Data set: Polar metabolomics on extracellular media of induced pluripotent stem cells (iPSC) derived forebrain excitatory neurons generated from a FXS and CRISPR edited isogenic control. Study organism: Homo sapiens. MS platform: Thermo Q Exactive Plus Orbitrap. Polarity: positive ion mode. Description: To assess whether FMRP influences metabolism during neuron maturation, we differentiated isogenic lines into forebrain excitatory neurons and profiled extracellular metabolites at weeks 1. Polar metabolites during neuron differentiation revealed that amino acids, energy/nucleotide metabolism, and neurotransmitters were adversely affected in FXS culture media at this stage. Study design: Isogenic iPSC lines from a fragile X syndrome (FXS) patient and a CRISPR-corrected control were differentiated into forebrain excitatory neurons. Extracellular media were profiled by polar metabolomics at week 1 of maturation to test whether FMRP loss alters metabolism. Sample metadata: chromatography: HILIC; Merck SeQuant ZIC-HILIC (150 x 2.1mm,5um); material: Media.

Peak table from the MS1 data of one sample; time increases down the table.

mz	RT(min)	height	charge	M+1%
103.087	4.29	6.2e4	-	-
170.129	4.29	4.3e4	-	-
160.133	4.29	3.8e4	-	-
177.088	4.29	3.6e4	-	-
186.113	4.31	3.6e5	-	-
74.061	4.31	2.0e5	-	-
168.102	4.31	4.6e4	-	-
131.126	4.31	4.1e4	-	-
257.149	4.34	1.8e5	-	-
234.185	4.34	7.1e4	-	-
150.091	4.34	4.6e4	-	-
173.082	4.34	4.4e4	-	-
335.196	4.34	2.8e4	-	-
99.056	4.36	3.8e5	-	-
137.082	4.36	2.7e5	-	-
403.130	4.36	2.5e5	-	-
139.087	4.36	1.4e5	-	-
267.174	4.36	1.0e5	-	-
168.077	4.36	8.5e4	-	-
99.067	4.36	7.5e4	-	-
226.012	4.36	5.8e4	-	-
116.082	4.36	5.6e4	-	-
167.118	4.36	5.5e4	-	-
123.081	4.36	5.1e4	-	-
101.116	4.36	4.5e4	-	-
176.082	4.36	4.3e4	-	-
118.074	4.36	3.5e4	-	-
136.051	4.36	3.4e4	-	-
244.098	4.39	4.8e5	1	11
101.071	4.39	3.4e5	-	-
158.081	4.39	1.2e5	-	-
156.991	4.39	1.2e5	-	-
455.185	4.39	1.1e5	-	-
99.075	4.39	8.2e4	-	-
200.102	4.39	8.1e4	-	-
266.080	4.39	8.1e4	-	-
178.109	4.39	7.8e4	-	-
166.975	4.39	6.8e4	-	-
218.103	4.39	6.8e4	-	-
239.981	4.39	6.6e4	-	-
192.986	4.39	5.8e4	-	-
228.123	4.39	5.4e4	-	-
194.129	4.39	4.7e4	-	-
187.116	4.39	4.4e4	-	-
137.090	4.39	4.0e4	-	-
135.092	4.39	3.9e4	-	-
156.042	4.41	4.3e5	-	-
98.097	4.41	6.2e4	-	-
140.038	4.41	6.1e4	-	-
206.067	4.41	6.1e4	-	-
260.072	4.44	7.2e4	-	-
170.118	4.44	5.8e4	-	-
222.149	4.44	4.3e4	-	-
227.103	4.44	3.9e4	-	-
127.098	4.44	3.7e4	-	-
127.062	4.44	3.5e4	-	-
252.025	4.44	3.2e4	-	-
122.071	4.46	3.8e5	-	-
183.076	4.46	2.0e5	-	-
281.107	4.46	1.2e5	-	-
180.102	4.46	1.2e5	-	-
161.096	4.46	1.1e5	-	-
224.112	4.46	1.1e5	-	-
102.055	4.46	6.1e4	-	-
202.096	4.46	5.9e4	-	-
82.066	4.46	5.8e4	-	-
232.119	4.46	5.3e4	-	-
173.129	4.46	4.3e4	-	-
141.085	4.46	4.1e4	-	-
296.052	4.46	4.0e4	-	-
111.092	4.48	5.4e5	-	-
113.108	4.48	4.8e5	-	-
113.071	4.48	4.8e5	-	-
149.082	4.48	2.5e5	-	-
154.097	4.48	2.2e5	-	-
134.071	4.48	2.0e5	-	-
148.087	4.48	1.9e5	-	-
150.103	4.48	1.6e5	-	-
404.121	4.48	1.3e5	-	-
129.066	4.48	1.3e5	-	-
118.082	4.48	1.2e5	-	-
143.118	4.48	1.0e5	-	-
84.056	4.48	9.5e4	-	-
191.093	4.48	8.4e4	-	-
155.093	4.48	8.2e4	-	-
126.078	4.48	4.5e4	-	-
196.108	4.48	4.3e4	-	-
180.077	4.48	4.0e4	-	-
118.092	4.48	3.7e4	-	-
86.061	4.51	3.0e5	-	-
123.041	4.51	2.6e5	-	-
154.086	4.51	1.7e5	-	-
76.076	4.51	1.6e5	-	-
265.112	4.51	1.3e5	-	-
155.082	4.51	1.2e5	-	-
115.050	4.51	9.3e4	-	-
162.103	4.51	8.7e4	-	-
163.133	4.51	5.8e4	-	-
613.214	4.51	5.6e4	-	-
206.093	4.51	4.4e4	-	-
189.123	4.51	4.4e4	-	-
247.119	4.51	4.2e4	-	-
199.108	4.51	4.0e4	-	-
194.137	4.51	3.7e4	-	-
222.085	4.53	3.4e5	-	-
277.199	4.53	2.1e5	-	-
134.118	4.53	8.4e4	-	-
160.097	4.53	6.2e4	-	-
88.040	4.53	6.2e4	-	-
174.077	4.53	5.1e4	-	-
133.101	4.53	4.3e4	-	-
141.139	4.53	3.7e4	-	-
158.040	4.53	3.6e4	-	-
211.144	4.53	3.1e4	-	-
124.040	4.53	3.0e4	-	-
140.082	4.56	5.0e5	-	-
126.066	4.56	2.9e5	-	-
141.066	4.56	1.5e5	-	-
209.103	4.56	1.4e5	-	-
165.114	4.56	1.0e5	-	-
174.112	4.56	7.6e4	-	-
72.045	4.56	7.5e4	-	-
112.076	4.56	6.9e4	-	-
114.075	4.56	5.4e4	-	-
135.081	4.56	5.4e4	-	-
184.108	4.56	5.1e4	-	-
157.989	4.56	4.5e4	-	-
251.096	4.56	4.1e4	-	-
144.048	4.56	3.9e4	-	-
201.088	4.56	3.9e4	-	-
184.097	4.58	1.8e5	-	-
139.988	4.58	9.0e4	-	-
259.190	4.58	6.3e4	-	-
221.115	4.58	5.5e4	-	-
182.056	4.58	4.9e4	-	-
139.018	4.60	2.1e5	-	-
117.103	4.60	1.1e5	-	-
100.051	4.60	8.8e4	-	-
186.944	4.60	2.8e4	-	-
264.082	4.63	1.0e5	-	-
164.067	4.63	9.5e4	-	-
141.051	4.63	4.6e4	-	-
165.077	4.65	1.0e5	-	-
142.123	4.65	4.7e4	-	-
111.056	4.68	5.2e5	-	-
136.087	4.68	3.8e5	-	-
168.138	4.68	3.1e5	1	11
143.154	4.68	2.8e5	-	-
125.082	4.68	2.1e5	-	-
194.067	4.68	1.9e5	-	-
101.108	4.68	1.5e5	-	-
90.055	4.68	1.2e5	-	-
114.055	4.68	9.5e4	-	-
135.067	4.68	8.8e4	-	-
210.113	4.68	7.4e4	-	-
162.112	4.68	5.9e4	-	-
210.134	4.70	4.2e5	1	8
70.066	4.70	1.8e5	-	-
170.092	4.70	8.1e4	-	-
203.111	4.70	7.6e4	-	-
75.056	4.70	7.0e4	-	-
198.124	4.70	5.4e4	-	-
164.107	4.70	4.5e4	-	-
110.060	4.72	1.3e5	-	-
478.165	4.72	1.1e5	-	-
250.043	4.72	7.7e4	-	-
96.064	4.72	5.8e4	-	-
388.342	4.72	5.1e4	-	-
100.112	4.75	5.4e5	-	-
146.118	4.75	4.8e5	-	-
445.164	4.75	4.1e5	1	16
267.077	4.75	2.6e5	-	-
179.093	4.75	1.6e5	-	-
212.105	4.75	1.2e5	-	-
155.093	4.75	7.8e4	-	-
613.214	4.75	6.7e4	-	-
215.094	4.75	6.7e4	-	-
247.091	4.75	6.5e4	-	-
168.150	4.75	5.6e4	-	-
175.087	4.75	5.6e4	-	-
258.170	4.75	4.8e4	-	-
237.091	4.77	3.1e5	-	-
227.085	4.77	2.4e5	-	-
89.071	4.77	8.3e4	-	-
119.073	4.80	1.8e5	-	-
115.123	4.80	1.5e5	-	-
252.048	4.80	1.2e5	-	-
93.070	4.82	3.4e5	-	-
209.095	4.82	2.6e5	-	-
280.121	4.82	2.3e5	-	-
112.051	4.82	1.5e5	-	-
116.107	4.82	1.3e5	-	-
311.132	4.82	1.2e5	-	-
193.095	4.84	2.6e5	-	-
232.040	4.84	2.5e5	-	-
216.066	4.84	2.5e5	-	-
220.040	4.84	2.4e5	-	-
179.064	4.84	1.8e5	-	-
94.066	4.84	1.5e5	-	-
345.087	4.84	1.4e5	-	-
248.128	4.84	1.2e5	-	-
231.077	4.87	1.4e5	-	-
391.093	4.89	1.9e5	-	-
166.063	4.92	4.9e5	-	-
372.102	4.92	4.2e5	-	-
211.053	4.92	2.2e5	-	-
552.164	4.94	4.7e5	-	-
540.195	4.94	1.7e5	-	-
79.055	4.94	1.6e5	-	-
369.111	4.96	5.4e5	-	-
366.095	4.96	5.4e5	-	-
411.062	4.96	3.6e5	-	-
92.058	4.96	2.9e5	-	-
214.099	4.96	1.7e5	-	-
561.209	4.99	5.3e5	-	-
518.213	4.99	4.1e5	-	-
162.092	4.99	3.5e5	-	-
534.191	4.99	2.9e5	-	-
132.081	4.99	2.2e5	-	-
230.079	4.99	1.6e5	-	-
394.161	4.99	1.6e5	-	-
166.070	5.01	4.8e5	-	-
208.097	5.01	4.5e5	-	-
269.136	5.01	3.3e5	-	-
161.107	5.01	2.6e5	-	-
120.057	5.01	2.5e5	-	-
188.068	5.03	5.2e5	-	-
166.062	5.03	5.1e5	-	-
397.111	5.03	3.4e5	-	-
120.097	5.03	2.9e5	-	-
166.115	5.03	2.7e5	-	-
257.147	5.03	2.5e5	-	-
166.100	5.06	4.5e5	-	-
120.061	5.06	2.5e5	-	-
80.050	5.06	1.6e5	-	-
328.149	5.06	1.4e5	-	-
120.092	5.08	3.6e5	-	-
179.064	5.08	1.4e5	-	-
202.180	5.10	2.8e5	-	-
400.101	5.10	1.3e5	-	-
172.152	5.13	3.0e5	-	-
284.128	5.13	1.2e5	-	-
274.107	5.15	3.6e5	-	-
333.148	5.15	9.0e4	-	-
126.066	5.18	3.4e5	-	-
182.081	5.18	2.4e5	-	-
192.102	5.18	2.3e5	-	-
196.094	5.18	2.2e5	-	-
137.082	5.18	2.1e5	-	-
216.066	5.18	1.0e5	-	-
564.179	5.18	1.0e5	-	-
154.123	5.18	8.4e4	-	-
281.201	5.18	7.7e4	-	-
253.121	5.20	5.2e5	-	-
527.225	5.20	4.7e5	-	-
136.076	5.20	4.5e5	-	-
244.097	5.20	4.4e5	-	-
139.098	5.20	4.1e5	-	-
122.096	5.20	2.8e5	-	-
280.121	5.20	2.4e5	-	-
202.108	5.20	2.2e5	-	-
180.102	5.20	1.6e5	-	-
70.066	5.20	1.6e5	-	-
150.077	5.20	1.6e5	-	-
139.123	5.20	1.6e5	-	-
87.056	5.20	1.4e5	-	-
204.102	5.20	1.4e5	-	-
220.040	5.20	1.3e5	-	-
261.121	5.20	1.2e5	-	-
212.084	5.20	1.2e5	-	-
170.096	5.20	1.0e5	-	-
164.071	5.20	9.1e4	-	-
166.123	5.20	7.1e4	-	-
279.093	5.20	6.7e4	-	-
228.085	5.20	6.2e4	-	-
222.099	5.20	5.8e4	-	-
113.091	5.20	5.5e4	-	-
125.038	5.20	4.8e4	-	-
405.199	5.20	4.5e4	-	-
207.107	5.22	3.0e5	-	-
332.110	5.22	2.6e5	-	-
112.051	5.22	1.7e5	-	-
158.154	5.22	1.5e5	-	-
154.053	5.22	1.3e5	-	-
127.050	5.22	9.5e4	-	-
265.112	5.22	5.6e4	-	-
258.133	5.25	1.7e5	-	-
145.069	5.25	1.5e5	-	-
259.190	5.25	7.3e4	-	-
446.168	5.25	7.1e4	-	-
172.112	5.25	6.0e4	-	-
129.055	5.25	4.4e4	-	-
174.112	5.27	5.3e5	-	-
137.046	5.27	3.2e5	-	-
149.023	5.27	2.8e5	-	-
338.118	5.27	1.9e5	-	-
279.159	5.27	1.3e5	-	-
119.086	5.27	9.2e4	-	-
119.049	5.27	9.1e4	-	-
151.087	5.27	8.5e4	-	-
248.149	5.27	8.1e4	-	-
188.093	5.27	7.7e4	-	-
232.097	5.27	4.2e4	-	-
123.040	5.30	2.8e5	-	-
128.107	5.30	2.3e5	-	-
163.098	5.30	2.2e5	-	-
145.134	5.30	1.9e5	-	-
110.060	5.30	1.6e5	-	-
89.080	5.30	1.3e5	-	-
179.093	5.30	1.3e5	-	-
241.154	5.30	1.3e5	-	-
237.196	5.30	1.2e5	-	-
152.071	5.30	1.2e5	-	-
128.954	5.30	1.2e5	-	-
165.077	5.30	9.3e4	-	-
137.059	5.30	7.7e4	-	-
194.067	5.30	7.0e4	-	-
100.040	5.30	6.2e4	-	-
183.149	5.30	6.0e4	-	-
141.077	5.30	5.8e4	-	-
89.108	5.30	5.8e4	-	-
96.056	5.30	5.3e4	-	-
210.112	5.32	4.6e5	1	13
126.055	5.32	2.5e5	-	-
137.082	5.32	2.2e5	-	-
175.098	5.32	1.2e5	-	-
186.113	5.32	1.1e5	-	-
164.093	5.32	1.1e5	-	-
117.074	5.32	8.9e4	-	-
141.102	5.32	8.6e4	-	-
159.028	5.32	8.6e4	-	-
191.093	5.32	7.4e4	-	-
268.104	5.32	7.1e4	-	-
210.133	5.32	7.1e4	-	-
102.055	5.32	6.3e4	-	-
130.098	5.32	6.0e4	-	-
178.098	5.32	5.9e4	-	-
177.077	5.32	5.1e4	-	-
146.096	5.32	4.2e4	-	-
123.055	5.34	3.3e5	-	-
115.087	5.34	2.5e5	-	-
101.071	5.34	2.5e5	-	-
139.018	5.34	2.1e5	-	-
128.071	5.34	2.1e5	-	-
152.082	5.34	2.0e5	-	-
85.077	5.34	2.0e5	-	-
98.060	5.34	1.9e5	-	-
149.082	5.34	1.9e5	-	-
138.066	5.34	1.8e5	-	-
198.112	5.34	1.6e5	-	-
217.097	5.34	1.5e5	-	-
143.082	5.34	1.4e5	-	-
128.082	5.34	1.2e5	-	-
96.045	5.34	1.2e5	-	-
139.087	5.34	1.0e5	-	-
169.097	5.34	1.0e5	-	-
159.092	5.34	9.4e4	-	-
181.108	5.34	9.1e4	-	-
100.051	5.34	8.4e4	-	-
138.091	5.34	8.3e4	-	-
150.055	5.34	8.2e4	-	-
163.112	5.34	8.1e4	-	-
161.092	5.34	7.3e4	-	-
155.082	5.34	6.5e4	-	-
240.142	5.34	5.8e4	-	-
182.092	5.34	5.4e4	-	-
113.071	5.37	3.4e5	-	-
132.096	5.37	2.9e5	-	-
125.071	5.37	2.4e5	-	-
125.108	5.37	2.3e5	-	-
234.149	5.37	2.2e5	-	-
159.113	5.37	1.9e5	-	-
151.098	5.37	1.9e5	-	-
178.086	5.37	1.8e5	-	-
84.081	5.37	1.8e5	-	-
97.992	5.37	1.7e5	-	-
146.081	5.37	1.6e5	-	-
134.071	5.37	1.6e5	-	-
372.319	5.37	1.4e5	-	-
154.097	5.37	1.4e5	-	-
228.232	5.37	1.4e5	-	-
129.066	5.37	1.3e5	-	-
178.072	5.37	1.1e5	-	-
130.050	5.37	1.1e5	-	-
383.217	5.37	1.0e5	-	-
220.133	5.37	1.0e5	-	-
170.093	5.37	9.1e4	-	-
172.133	5.37	8.1e4	-	-
228.098	5.37	7.3e4	-	-
169.108	5.37	6.8e4	-	-
253.085	5.37	6.6e4	-	-
181.097	5.37	6.3e4	-	-
170.129	5.37	6.2e4	-	-
172.097	5.37	6.2e4	-	-
161.082	5.37	6.0e4	-	-
162.076	5.37	6.0e4	-	-
153.066	5.37	5.7e4	-	-
187.108	5.37	5.5e4	-	-
142.123	5.37	4.9e4	-	-
217.155	5.39	5.2e5	-	-
